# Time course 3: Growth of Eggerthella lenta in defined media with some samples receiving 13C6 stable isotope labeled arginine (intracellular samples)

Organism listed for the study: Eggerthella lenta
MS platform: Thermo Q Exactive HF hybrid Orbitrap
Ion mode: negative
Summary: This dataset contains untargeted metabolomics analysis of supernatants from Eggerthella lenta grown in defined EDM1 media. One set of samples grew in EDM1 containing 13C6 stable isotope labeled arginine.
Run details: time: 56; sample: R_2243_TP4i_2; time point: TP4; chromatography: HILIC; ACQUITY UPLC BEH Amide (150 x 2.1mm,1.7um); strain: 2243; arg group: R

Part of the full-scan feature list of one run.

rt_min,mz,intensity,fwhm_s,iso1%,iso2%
3.89,90.0279,2.9e4,29,-,-
3.89,145.0508,2.3e4,56,-,-
3.89,256.8223,2.1e4,36,-,-
3.89,169.8341,2.0e4,55,-,-
3.89,229.9525,1.8e4,19,-,-
3.89,196.8534,1.6e4,40,-,-
3.89,270.9356,1.5e4,8,-,-
3.89,114.0245,1.4e4,29,-,-
3.89,168.9896,1.3e4,40,-,-
3.91,185.0127,6.3e4,13,-,-
3.91,112.9891,3.3e4,4,-,-
3.91,89.0087,1.5e4,24,-,-
3.92,188.9494,6.3e4,29,-,-
3.93,319.8277,1.3e4,60,-,-
3.93,209.8340,1.3e4,31,-,-
3.95,125.8732,1.8e4,34,-,-
3.95,144.9594,1.5e4,21,-,-
3.97,171.9471,1.2e5,25,-,-
3.97,325.8625,3.4e4,26,-,-
3.98,221.8426,3.3e4,64,-,-
3.98,192.9329,1.3e4,8,-,-
4.00,258.8192,2.0e4,44,-,-
4.01,91.0194,5.6e4,14,-,-
4.01,91.0066,3.6e4,11,-,-
4.01,205.9396,1.6e4,33,-,-
4.01,261.8135,1.3e4,46,-,-
4.01,127.8703,1.2e4,31,-,-
4.02,315.8337,6.6e4,58,-,-
4.02,219.8456,5.5e4,68,-,-
4.02,160.0439,4.7e4,38,-,-
4.02,113.0075,4.5e4,8,-,-
4.02,267.8482,4.1e4,74,-,-
4.02,311.1690,2.7e4,15,-,-
4.02,178.9204,2.4e4,25,-,-
4.02,333.8389,1.6e4,13,-,-
4.02,114.9899,1.4e4,53,-,-
4.02,187.9079,1.4e4,33,-,-
4.02,359.8779,1.3e4,20,-,-
4.02,226.9787,1.2e4,9,-,-
4.03,195.8110,5.9e4,59,-,-
4.03,325.1847,3.3e4,14,-,-
4.03,299.8665,2.7e4,39,-,-
4.03,447.1351,2.5e4,12,-,-
4.03,112.9901,2.5e4,13,-,-
4.03,213.8896,1.7e4,22,-,-
4.03,339.2004,1.3e4,29,-,-
4.03,215.8863,1.3e4,33,-,-
4.05,299.9194,1.0e5,59,15,-
4.05,231.9985,1.6e4,14,-,-
4.05,190.8823,1.6e4,4,-,-
4.05,335.8358,1.5e4,14,-,-
4.05,118.9266,1.5e4,27,-,-
4.05,231.8700,1.5e4,29,-,-
4.06,113.9890,5.8e4,20,-,-
4.07,238.8585,2.1e4,35,-,-
4.07,146.9415,1.3e4,14,-,-
4.08,261.8928,3.5e4,59,-,-
4.10,197.9633,5.3e4,32,-,-
4.10,174.0021,2.0e4,28,-,-
4.10,229.9012,1.4e4,65,-,-
4.11,130.0510,1.0e5,34,-,-
4.11,90.9882,5.1e4,18,-,-
4.11,263.8898,2.7e4,56,-,-
4.11,89.0096,1.3e4,14,-,-
4.12,61.9888,2.2e4,5,-,-
4.12,89.0405,1.5e4,11,-,-
4.12,305.2161,1.3e4,13,-,-
4.13,165.0193,2.0e4,13,-,-
4.13,291.2003,1.9e4,9,-,-
4.13,202.9982,1.5e4,17,-,-
4.13,270.9436,1.2e4,14,-,-
4.15,165.8947,1.4e4,28,-,-
4.16,320.0739,1.6e4,7,-,-
4.16,187.9093,1.5e4,10,-,-
4.16,241.7583,1.5e4,7,-,-
4.16,190.8826,1.2e4,5,-,-
4.19,329.1909,3.2e4,23,-,-
4.19,164.0929,2.2e4,7,-,-
4.20,231.8107,1.7e5,8,-,-
4.20,145.0620,1.7e5,5,-,-
4.20,102.0561,1.2e5,5,-,-
4.20,176.8175,1.0e5,11,-,-
4.20,135.0107,6.0e4,14,-,-
4.20,305.0130,4.2e4,15,-,-
4.20,61.9975,3.9e4,14,-,-
4.20,301.7695,3.6e4,9,-,-
4.20,208.7866,2.7e4,11,-,-
4.20,220.7670,2.4e4,6,-,-
4.20,299.7721,2.2e4,9,-,-
4.20,277.1846,2.1e4,20,-,-
4.20,208.0577,1.9e4,5,-,-
4.20,290.9924,1.3e4,5,-,-
4.21,178.8154,1.7e5,10,-,-
4.21,260.8277,9.6e4,8,-,-
4.21,258.8297,9.0e4,9,-,-
4.21,180.8131,8.2e4,10,-,-
4.21,80.9169,8.2e4,9,-,-
4.21,78.9190,7.1e4,9,-,-
4.21,206.7893,5.8e4,9,-,-
4.21,235.8058,5.2e4,8,-,-
